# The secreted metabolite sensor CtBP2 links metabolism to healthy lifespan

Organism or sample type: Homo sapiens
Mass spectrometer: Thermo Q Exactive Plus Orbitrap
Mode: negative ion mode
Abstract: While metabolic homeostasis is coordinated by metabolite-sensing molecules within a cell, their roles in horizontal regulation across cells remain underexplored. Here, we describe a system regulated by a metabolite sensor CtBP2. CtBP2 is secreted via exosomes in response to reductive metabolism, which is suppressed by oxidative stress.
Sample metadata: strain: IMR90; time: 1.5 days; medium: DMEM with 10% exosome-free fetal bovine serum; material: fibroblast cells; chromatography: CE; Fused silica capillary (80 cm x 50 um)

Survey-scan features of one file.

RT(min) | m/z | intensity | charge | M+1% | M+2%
4.63 | 313.077 | 1.6e5 | - | - | -
4.63 | 421.156 | 1.5e5 | - | - | -
4.63 | 345.104 | 1.5e5 | - | - | -
4.63 | 237.062 | 1.5e5 | - | - | -
4.63 | 541.198 | 1.4e5 | - | - | -
4.63 | 221.067 | 1.3e5 | - | - | -
4.63 | 283.067 | 1.3e5 | - | - | -
4.63 | 327.130 | 1.3e5 | - | - | -
4.63 | 165.040 | 1.2e5 | - | - | -
4.63 | 307.103 | 1.2e5 | - | - | -
4.63 | 267.072 | 1.2e5 | - | - | -
4.63 | 181.048 | 1.2e5 | - | - | -
4.63 | 419.140 | 1.1e5 | - | - | -
4.63 | 325.077 | 1.1e5 | - | - | -
4.63 | 451.166 | 1.1e5 | - | - | -
4.63 | 301.114 | 1.1e5 | - | - | -
4.63 | 539.183 | 9.8e4 | - | - | -
4.63 | 387.114 | 9.8e4 | - | - | -
4.63 | 297.083 | 9.5e4 | - | - | -
4.63 | 507.193 | 9.4e4 | - | - | -
4.63 | 309.083 | 9.3e4 | - | - | -
4.63 | 523.187 | 9.3e4 | - | - | -
4.63 | 317.109 | 8.9e4 | - | - | -
4.63 | 521.172 | 8.7e4 | - | - | -
4.63 | 307.030 | 8.5e4 | - | - | -
4.63 | 371.083 | 8.5e4 | - | - | -
4.63 | 435.136 | 8.5e4 | - | - | -
4.63 | 489.182 | 8.4e4 | - | - | -
4.63 | 537.167 | 8.2e4 | - | - | -
4.63 | 255.108 | 7.9e4 | - | - | -
4.63 | 433.120 | 7.7e4 | - | - | -
4.63 | 403.145 | 7.6e4 | - | - | -
4.63 | 253.093 | 7.3e4 | - | - | -
4.63 | 415.109 | 7.3e4 | - | - | -
4.63 | 401.094 | 7.3e4 | - | - | -
4.63 | 347.119 | 6.9e4 | - | - | -
4.63 | 545.229 | 6.5e4 | - | - | -
4.63 | 463.130 | 6.2e4 | - | - | -
4.63 | 293.088 | 6.2e4 | - | - | -
4.63 | 505.177 | 6.1e4 | - | - | -
4.63 | 139.040 | 6.0e4 | - | - | -
4.63 | 303.093 | 6.0e4 | - | - | -
4.63 | 503.161 | 5.9e4 | - | - | -
4.63 | 349.077 | 5.4e4 | - | - | -
4.63 | 220.994 | 5.4e4 | - | - | -
4.63 | 449.151 | 5.3e4 | - | - | -
4.63 | 109.029 | 5.3e4 | - | - | -
4.63 | 281.088 | 5.2e4 | - | - | -
4.63 | 445.120 | 5.1e4 | - | - | -
4.63 | 383.119 | 4.8e4 | - | - | -
4.63 | 443.104 | 4.6e4 | - | - | -
4.63 | 461.114 | 4.4e4 | - | - | -
4.63 | 385.135 | 4.3e4 | - | - | -
4.63 | 235.082 | 4.2e4 | - | - | -
4.63 | 433.156 | 4.1e4 | - | - | -
4.63 | 373.135 | 4.0e4 | - | - | -
4.63 | 487.166 | 3.9e4 | - | - | -
4.63 | 525.203 | 3.9e4 | - | - | -
4.63 | 461.151 | 3.7e4 | - | - | -
4.63 | 491.161 | 3.7e4 | - | - | -
4.63 | 465.146 | 3.5e4 | - | - | -
4.63 | 329.145 | 3.2e4 | - | - | -
4.63 | 397.099 | 3.0e4 | - | - | -
4.63 | 415.146 | 2.7e4 | - | - | -
4.63 | 71.913 | 2.6e4 | - | - | -
4.64 | 255.072 | 3.5e5 | 1 | 12 | -
4.64 | 339.093 | 1.8e5 | - | - | -
4.64 | 373.099 | 1.4e5 | - | - | -
4.64 | 209.067 | 1.4e5 | - | - | -
4.64 | 323.098 | 1.4e5 | - | - | -
4.64 | 327.093 | 1.4e5 | - | - | -
4.64 | 389.130 | 1.0e5 | - | - | -
4.64 | 281.051 | 1.0e5 | - | - | -
4.64 | 111.009 | 9.9e4 | - | - | -
4.64 | 284.099 | 9.7e4 | - | - | -
4.64 | 154.999 | 9.1e4 | - | - | -
4.64 | 311.062 | 9.1e4 | - | - | -
4.64 | 341.072 | 8.2e4 | - | - | -
4.64 | 169.014 | 7.6e4 | - | - | -
4.64 | 309.046 | 7.3e4 | - | - | -
4.64 | 309.119 | 7.3e4 | - | - | -
4.64 | 311.098 | 7.2e4 | - | - | -
4.64 | 199.025 | 6.8e4 | - | - | -
4.64 | 371.119 | 6.3e4 | - | - | -
4.64 | 365.072 | 6.2e4 | - | - | -
4.64 | 139.004 | 6.1e4 | - | - | -
4.64 | 111.045 | 6.1e4 | - | - | -
4.64 | 293.015 | 6.0e4 | - | - | -
4.64 | 369.067 | 5.6e4 | - | - | -
4.64 | 413.093 | 5.5e4 | - | - | -
4.64 | 167.035 | 5.5e4 | - | - | -
4.64 | 369.104 | 5.4e4 | - | - | -
4.64 | 243.015 | 5.4e4 | - | - | -
4.64 | 381.067 | 5.2e4 | - | - | -
4.64 | 393.067 | 5.2e4 | - | - | -
4.64 | 429.125 | 5.1e4 | - | - | -
4.64 | 300.093 | 4.8e4 | - | - | -
4.64 | 381.104 | 4.5e4 | - | - | -
4.64 | 393.161 | 4.1e4 | - | - | -
4.64 | 151.040 | 4.1e4 | - | - | -
4.64 | 479.162 | 4.0e4 | - | - | -
4.64 | 121.029 | 3.6e4 | - | - | -
4.64 | 95.014 | 3.3e4 | - | - | -
4.64 | 477.146 | 3.3e4 | - | - | -
4.64 | 186.988 | 3.2e4 | - | - | -
4.64 | 277.093 | 3.2e4 | - | - | -
4.66 | 146.993 | 2.7e5 | - | - | -
4.66 | 211.082 | 2.4e5 | - | - | -
4.66 | 114.056 | 1.0e5 | - | - | -
4.66 | 128.983 | 4.4e4 | - | - | -
4.66 | 232.994 | 3.8e4 | - | - | -
4.66 | 244.067 | 3.0e5 | - | - | -
4.66 | 117.019 | 2.9e5 | - | - | -
4.66 | 224.078 | 2.7e5 | - | - | -
4.66 | 131.035 | 2.7e5 | - | - | -
4.66 | 269.088 | 2.4e5 | - | - | -
4.66 | 191.020 | 2.4e5 | - | - | -
4.66 | 161.009 | 2.4e5 | - | - | -
4.66 | 149.009 | 2.3e5 | - | - | -
4.66 | 287.098 | 2.3e5 | - | - | -
4.66 | 301.077 | 2.2e5 | - | - | -
4.66 | 223.046 | 2.0e5 | - | - | -
4.66 | 130.999 | 2.0e5 | - | - | -
4.66 | 353.072 | 1.9e5 | - | - | -
4.66 | 337.078 | 1.7e5 | - | - | -
4.66 | 405.125 | 1.5e5 | - | - | -
4.66 | 273.083 | 1.5e5 | - | - | -
4.66 | 203.020 | 1.5e5 | - | - | -
4.66 | 221.030 | 1.3e5 | - | - | -
4.66 | 351.057 | 1.3e5 | - | - | -
4.66 | 265.056 | 1.3e5 | - | - | -
4.66 | 177.004 | 1.3e5 | - | - | -
4.66 | 219.015 | 1.2e5 | - | - | -
4.66 | 217.035 | 1.2e5 | - | - | -
4.66 | 299.062 | 1.2e5 | - | - | -
4.66 | 249.025 | 1.2e5 | - | - | -
4.66 | 233.030 | 1.2e5 | - | - | -
4.66 | 321.046 | 1.2e5 | - | - | -
4.66 | 403.109 | 1.2e5 | - | - | -
4.66 | 295.067 | 1.2e5 | - | - | -
4.66 | 263.041 | 1.1e5 | - | - | -
4.66 | 307.067 | 1.1e5 | - | - | -
4.66 | 142.999 | 1.1e5 | - | - | -
4.66 | 247.046 | 1.1e5 | - | - | -
4.66 | 207.015 | 1.1e5 | - | - | -
4.66 | 277.056 | 1.1e5 | - | - | -
4.66 | 335.062 | 1.1e5 | - | - | -
4.66 | 305.051 | 1.0e5 | - | - | -
4.66 | 189.004 | 1.0e5 | - | - | -
4.66 | 323.062 | 1.0e5 | - | - | -
4.66 | 256.104 | 1.0e5 | - | - | -
4.66 | 293.051 | 9.4e4 | - | - | -
4.66 | 261.025 | 9.4e4 | - | - | -
4.66 | 204.999 | 8.6e4 | - | - | -
4.66 | 73.029 | 8.2e4 | - | - | -
4.66 | 275.041 | 8.1e4 | - | - | -
4.66 | 215.020 | 8.0e4 | - | - | -
4.66 | 178.048 | 7.8e4 | - | - | -
4.66 | 283.103 | 7.8e4 | - | - | -
4.66 | 279.036 | 7.7e4 | - | - | -
4.66 | 383.083 | 7.7e4 | - | - | -
4.66 | 209.030 | 7.5e4 | - | - | -
4.66 | 367.052 | 7.5e4 | - | - | -
4.66 | 339.057 | 7.4e4 | - | - | -
4.66 | 247.009 | 7.4e4 | - | - | -
4.66 | 337.041 | 7.2e4 | - | - | -
4.66 | 379.052 | 7.2e4 | - | - | -
4.66 | 317.051 | 6.8e4 | - | - | -
4.66 | 331.088 | 6.8e4 | - | - | -
4.66 | 158.993 | 6.6e4 | - | - | -
4.66 | 399.078 | 6.0e4 | - | - | -
4.66 | 267.036 | 5.9e4 | - | - | -
4.66 | 323.025 | 5.4e4 | - | - | -
4.66 | 295.030 | 5.3e4 | - | - | -
4.66 | 361.041 | 5.1e4 | - | - | -
4.66 | 297.046 | 4.7e4 | - | - | -
4.66 | 216.999 | 4.6e4 | - | - | -
4.66 | 423.078 | 4.6e4 | - | - | -
4.66 | 379.088 | 4.4e4 | - | - | -
4.66 | 333.083 | 4.3e4 | - | - | -
4.66 | 395.083 | 3.9e4 | - | - | -
4.66 | 425.093 | 3.9e4 | - | - | -
4.66 | 325.041 | 3.8e4 | - | - | -
4.66 | 395.046 | 3.7e4 | - | - | -
4.66 | 391.052 | 3.6e4 | - | - | -
4.66 | 437.094 | 3.5e4 | - | - | -
4.66 | 481.084 | 3.5e4 | - | - | -
4.66 | 441.088 | 3.4e4 | - | - | -
4.66 | 405.067 | 3.4e4 | - | - | -
4.66 | 391.088 | 3.2e4 | - | - | -
4.66 | 361.077 | 3.2e4 | - | - | -
4.66 | 425.057 | 3.2e4 | - | - | -
4.66 | 407.083 | 3.1e4 | - | - | -
4.66 | 409.099 | 3.1e4 | - | - | -
4.66 | 383.046 | 3.0e4 | - | - | -
4.66 | 123.045 | 3.0e4 | - | - | -
4.66 | 151.061 | 2.9e4 | - | - | -
4.66 | 421.063 | 2.8e4 | - | - | -
4.66 | 453.089 | 2.2e4 | - | - | -
4.67 | 115.004 | 2.6e5 | - | - | -
